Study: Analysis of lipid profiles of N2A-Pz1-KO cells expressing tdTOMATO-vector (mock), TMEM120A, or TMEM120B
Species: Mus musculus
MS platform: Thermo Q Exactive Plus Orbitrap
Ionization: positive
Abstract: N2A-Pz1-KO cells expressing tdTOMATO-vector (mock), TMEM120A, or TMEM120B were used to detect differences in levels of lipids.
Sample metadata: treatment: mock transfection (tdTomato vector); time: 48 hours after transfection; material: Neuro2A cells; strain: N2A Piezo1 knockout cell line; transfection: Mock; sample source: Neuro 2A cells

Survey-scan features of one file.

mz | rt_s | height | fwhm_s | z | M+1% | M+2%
721.5729 | 987 | 1.2e5 | 17 | - | - | -
557.4555 | 987 | 8.2e4 | 11 | - | - | -
751.6925 | 988 | 3.3e5 | 16 | - | - | -
728.6166 | 988 | 3.2e5 | 16 | - | - | -
793.7398 | 988 | 1.8e5 | 15 | 1 | 51 | -
504.3075 | 988 | 7.7e4 | 9 | - | - | -
898.7845 | 988 | 5.6e5 | 17 | 1 | 64 | -
932.8624 | 989 | 3.2e5 | 12 | 1 | 67 | -
854.7269 | 989 | 3.1e5 | 13 | - | - | -
593.9052 | 989 | 7.3e4 | 106 | - | - | -
918.8465 | 989 | 3.0e5 | 12 | 1 | 69 | -
722.6557 | 989 | 2.1e5 | 14 | - | - | -
752.6959 | 989 | 2.0e5 | 16 | 1 | 24 | -
948.7996 | 989 | 9.9e4 | 11 | 1 | 75 | -
386.3490 | 989 | 8.9e4 | 12 | - | - | -
722.6431 | 990 | 4.6e5 | 11 | - | - | -
729.6200 | 990 | 1.4e5 | 16 | - | - | -
744.6488 | 990 | 1.3e5 | 14 | 1 | 62 | -
580.6018 | 991 | 1.9e5 | 11 | 1 | 37 | -
782.7588 | 991 | 1.4e5 | 9 | 1 | 67 | 21
889.7453 | 991 | 8.9e4 | 11 | - | - | -
886.7965 | 991 | 8.3e4 | 11 | - | - | -
792.7213 | 991 | 8.1e4 | 10 | - | - | -
563.5752 | 991 | 7.4e4 | 12 | - | - | -
853.7235 | 992 | 5.4e5 | 13 | - | - | -
912.8572 | 992 | 4.0e5 | 11 | - | - | -
924.8000 | 992 | 3.1e5 | 15 | 1 | 64 | -
838.8204 | 992 | 1.9e5 | 10 | 1 | 57 | 17
911.8086 | 992 | 1.5e5 | 17 | - | - | -
854.7574 | 992 | 1.3e5 | 10 | 1 | 77 | -
917.8127 | 992 | 9.4e4 | 10 | 1 | 70 | -
952.8519 | 993 | 6.0e5 | 14 | 1 | 65 | 20
884.7894 | 993 | 5.6e5 | 15 | 1 | 59 | -
509.4921 | 993 | 3.2e5 | 11 | 1 | 34 | -
958.8780 | 993 | 1.0e5 | 11 | 1 | 59 | -
958.8104 | 993 | 9.2e4 | 13 | 1 | 33 | -
944.8621 | 993 | 9.8e4 | 12 | 1 | 78 | -
815.7098 | 993 | 7.9e4 | 9 | - | - | -
481.4608 | 993 | 7.3e4 | 12 | - | - | -
606.6174 | 994 | 2.8e5 | 11 | 1 | 47 | -
480.3077 | 994 | 2.0e5 | 15 | 1 | 33 | -
824.8043 | 994 | 2.0e5 | 10 | 1 | 56 | 20
737.7005 | 994 | 1.6e5 | 10 | 1 | 56 | -
702.5423 | 994 | 1.5e5 | 13 | 1 | 39 | -
880.7735 | 994 | 8.0e4 | 9 | - | - | -
759.6822 | 994 | 2.3e5 | 11 | 1 | 51 | -
913.8607 | 994 | 2.3e5 | 11 | 1 | 38 | -
865.8392 | 994 | 8.0e4 | 15 | - | - | -
879.7394 | 995 | 2.6e5 | 12 | 1 | 57 | -
910.8052 | 995 | 2.4e5 | 15 | - | - | -
842.7272 | 995 | 7.5e4 | 10 | - | - | -
938.8728 | 996 | 3.1e5 | 11 | 1 | 55 | -
830.7591 | 996 | 1.0e5 | 9 | - | - | -
943.8280 | 996 | 7.1e4 | 11 | 1 | 52 | -
785.6980 | 997 | 2.3e5 | 10 | 1 | 62 | -
850.8187 | 997 | 1.7e5 | 8 | - | - | -
864.8359 | 997 | 1.4e5 | 15 | - | - | -
841.7242 | 997 | 1.2e5 | 12 | - | - | -
535.5077 | 997 | 1.0e5 | 12 | - | - | -
728.5577 | 997 | 9.3e4 | 15 | 1 | 54 | -
964.8521 | 997 | 7.5e4 | 10 | - | - | -
901.8031 | 997 | 6.1e5 | 16 | - | - | -
782.7488 | 997 | 2.4e5 | 10 | 1 | 22 | -
617.5832 | 998 | 1.9e5 | 9 | 1 | 51 | -
595.6016 | 998 | 1.5e5 | 8 | 1 | 45 | -
640.6592 | 998 | 1.0e5 | 8 | 1 | 40 | -
867.7396 | 998 | 1.0e5 | 9 | 1 | 47 | -
851.8228 | 998 | 8.9e4 | 10 | - | - | -
763.7159 | 998 | 8.9e4 | 11 | 1 | 61 | -
811.7142 | 999 | 9.6e4 | 10 | - | - | -
807.7618 | 999 | 3.9e5 | 12 | - | - | -
856.7736 | 999 | 1.5e5 | 12 | 1 | 56 | -
905.7553 | 999 | 1.2e5 | 10 | 1 | 63 | -
594.6175 | 1000 | 1.2e5 | 13 | 1 | 41 | -
365.1352 | 1001 | 7.7e4 | 22 | - | - | -
768.7427 | 1002 | 1.2e5 | 11 | 1 | 56 | -
693.5568 | 1002 | 1.2e5 | 10 | 1 | 48 | -
910.8689 | 1002 | 8.3e4 | 11 | - | - | -
829.7244 | 1002 | 6.9e5 | 10 | 1 | 56 | 16
889.8032 | 1002 | 1.7e5 | 13 | - | - | -
954.8311 | 1002 | 1.4e5 | 16 | 1 | 73 | -
841.7606 | 1002 | 1.3e5 | 9 | 1 | 63 | -
908.8627 | 1003 | 3.7e5 | 11 | - | - | -
980.8472 | 1003 | 7.9e4 | 13 | - | - | -
620.6331 | 1003 | 7.8e4 | 13 | 1 | 49 | -
950.8157 | 1004 | 1.6e5 | 18 | 1 | 70 | -
836.8030 | 1004 | 6.7e5 | 26 | 1 | 62 | -
894.8468 | 1004 | 4.1e5 | 11 | 1 | 62 | 21
888.7998 | 1004 | 2.7e5 | 13 | - | - | -
909.8659 | 1004 | 2.4e5 | 12 | - | - | -
934.8782 | 1005 | 5.9e5 | 11 | 1 | 69 | 23
879.8150 | 1005 | 4.6e5 | 13 | - | - | -
920.8624 | 1006 | 6.6e5 | 11 | 1 | 65 | 23
862.8204 | 1006 | 3.1e5 | 24 | - | - | -
794.7583 | 1006 | 1.7e5 | 12 | 1 | 67 | -
551.5028 | 1006 | 8.0e4 | 12 | 1 | 48 | -
914.8142 | 1007 | 8.4e4 | 13 | 1 | 61 | -
638.5860 | 1008 | 1.4e5 | 13 | 1 | 55 | -
946.8781 | 1009 | 4.6e5 | 11 | 1 | 69 | 23
905.8345 | 1009 | 4.2e5 | 12 | - | - | -
960.8938 | 1009 | 3.8e5 | 11 | 1 | 75 | -
926.8156 | 1009 | 3.7e5 | 13 | 1 | 67 | -
666.6079 | 1009 | 1.3e5 | 9 | - | - | -
863.8237 | 1010 | 1.9e5 | 22 | - | - | -
692.6334 | 1010 | 7.6e4 | 7 | 1 | 47 | -
820.7735 | 1010 | 1.0e5 | 13 | - | - | -
909.7776 | 1010 | 9.1e4 | 12 | - | - | -
670.5603 | 1010 | 7.9e4 | 10 | - | - | -
952.8309 | 1011 | 1.6e5 | 13 | - | - | -
836.7269 | 1011 | 7.7e4 | 12 | - | - | -
913.8241 | 1011 | 3.0e5 | 15 | - | - | -
962.9007 | 1011 | 1.0e5 | 11 | 1 | 28 | -
837.7304 | 1011 | 9.7e4 | 10 | - | - | -
665.6050 | 1012 | 5.1e5 | 10 | - | - | -
832.7742 | 1012 | 2.5e5 | 18 | 1 | 56 | -
883.7925 | 1012 | 2.3e5 | 11 | - | - | -
719.5724 | 1012 | 2.1e5 | 10 | 1 | 53 | -
669.5570 | 1012 | 1.3e5 | 10 | - | - | -
730.5734 | 1012 | 8.6e4 | 15 | - | - | -
941.8916 | 1012 | 8.3e4 | 10 | - | - | -
742.6484 | 1012 | 1.1e5 | 9 | 1 | 67 | -
838.7845 | 1013 | 5.3e5 | 15 | 1 | 61 | 20
972.8935 | 1013 | 1.4e5 | 12 | 1 | 69 | -
868.8587 | 1013 | 1.1e5 | 11 | - | - | -
939.8392 | 1013 | 1.1e5 | 15 | - | - | -
765.7318 | 1013 | 4.5e5 | 10 | 1 | 61 | -
907.7707 | 1013 | 3.6e5 | 13 | 1 | 62 | -
811.7875 | 1013 | 2.2e5 | 15 | 1 | 33 | -
931.8504 | 1013 | 1.7e5 | 13 | - | - | -
953.8339 | 1013 | 1.1e5 | 11 | - | - | -
987.9124 | 1013 | 1.0e5 | 11 | - | - | -
912.8206 | 1014 | 4.6e5 | 16 | - | - | -
788.7169 | 1014 | 4.2e5 | 10 | 1 | 27 | -
980.8833 | 1014 | 1.8e5 | 16 | 1 | 65 | 26
940.8884 | 1014 | 1.6e5 | 10 | - | - | -
866.8521 | 1014 | 5.4e5 | 10 | 1 | 60 | -
882.7891 | 1014 | 3.3e5 | 11 | - | - | -
914.8284 | 1014 | 8.3e4 | 10 | - | - | -
986.9092 | 1015 | 1.3e5 | 12 | - | - | -
852.8358 | 1015 | 5.9e5 | 10 | 1 | 65 | 20
785.7682 | 1015 | 2.1e5 | 10 | - | - | -
938.8364 | 1015 | 1.7e5 | 15 | - | - | -
966.9041 | 1015 | 9.4e4 | 11 | 1 | 78 | -
767.7389 | 1015 | 7.2e4 | 10 | - | - | -
490.3368 | 1015 | 7.0e4 | 259 | - | - | -
509.4921 | 1016 | 7.0e5 | 11 | 1 | 37 | 7
908.8046 | 1016 | 3.5e5 | 10 | 1 | 69 | -
792.7507 | 1016 | 2.1e5 | 10 | 1 | 28 | -
564.5422 | 1016 | 1.5e5 | 11 | - | - | -
608.6331 | 1016 | 1.3e5 | 12 | 1 | 52 | -
523.4713 | 1016 | 1.2e5 | 13 | 1 | 41 | -
634.6487 | 1016 | 9.1e4 | 12 | 1 | 43 | -
893.8708 | 1016 | 3.3e5 | 11 | - | - | -
879.8545 | 1017 | 3.5e5 | 11 | 1 | 33 | -
535.5078 | 1017 | 2.7e5 | 12 | - | - | -
858.7893 | 1018 | 2.6e5 | 12 | 1 | 58 | -
894.8741 | 1018 | 1.1e5 | 11 | - | - | -
878.8510 | 1018 | 5.8e5 | 12 | - | - | -
891.8188 | 1018 | 3.3e5 | 13 | - | - | -
918.8828 | 1018 | 2.0e5 | 14 | - | - | -
697.5786 | 1018 | 1.5e5 | 9 | - | - | -
536.5111 | 1018 | 1.0e5 | 12 | - | - | -
718.6486 | 1019 | 5.6e5 | 10 | - | - | -
892.8674 | 1019 | 5.1e5 | 12 | - | - | -
563.5389 | 1019 | 3.8e5 | 12 | - | - | -
791.7473 | 1019 | 3.6e5 | 11 | - | - | -
693.6263 | 1019 | 1.9e5 | 9 | - | - | -
549.4871 | 1019 | 8.6e4 | 11 | - | - | -
890.8155 | 1020 | 5.9e5 | 12 | - | - | -
928.8310 | 1020 | 5.1e5 | 16 | 1 | 68 | -
619.5414 | 1020 | 2.7e5 | 10 | 1 | 43 | -
904.8665 | 1020 | 2.3e5 | 11 | - | - | -
669.6368 | 1020 | 1.4e5 | 8 | - | - | -
614.5859 | 1020 | 1.2e5 | 10 | - | - | -
704.6329 | 1020 | 9.5e4 | 10 | 1 | 53 | -
719.6519 | 1020 | 3.0e5 | 10 | 1 | 28 | -
589.5546 | 1020 | 7.3e4 | 9 | 1 | 36 | -
884.8051 | 1021 | 4.8e5 | 11 | 1 | 60 | -
917.8345 | 1021 | 1.4e5 | 14 | - | - | -
673.5910 | 1021 | 1.0e5 | 9 | - | - | -
668.6337 | 1021 | 2.5e5 | 6 | - | - | -
919.8862 | 1021 | 1.4e5 | 13 | 1 | 40 | -
839.7447 | 1022 | 4.2e5 | 11 | 1 | 59 | -
646.5604 | 1022 | 4.7e5 | 10 | 1 | 27 | -
717.6363 | 1022 | 1.7e5 | 11 | - | - | -
905.8700 | 1022 | 1.5e5 | 11 | - | - | -
817.7626 | 1022 | 1.1e5 | 11 | 1 | 52 | -
895.7707 | 1022 | 7.8e4 | 12 | - | - | -
910.8204 | 1023 | 3.1e5 | 23 | - | - | -
646.0097 | 1023 | 7.5e4 | 175 | - | - | -
936.8939 | 1024 | 3.0e5 | 10 | - | - | -
858.7587 | 1024 | 2.8e5 | 11 | 1 | 36 | -
716.6334 | 1025 | 2.6e5 | 14 | - | - | -
916.8311 | 1025 | 2.3e5 | 15 | - | - | -
923.8814 | 1025 | 2.0e5 | 10 | - | - | -
796.7739 | 1025 | 2.7e5 | 12 | 1 | 70 | 19
937.8971 | 1025 | 2.1e5 | 10 | 1 | 33 | -
678.6172 | 1025 | 9.6e4 | 10 | - | - | -
857.7553 | 1026 | 4.5e5 | 12 | - | - | -
982.8622 | 1026 | 8.1e4 | 19 | 1 | 70 | -
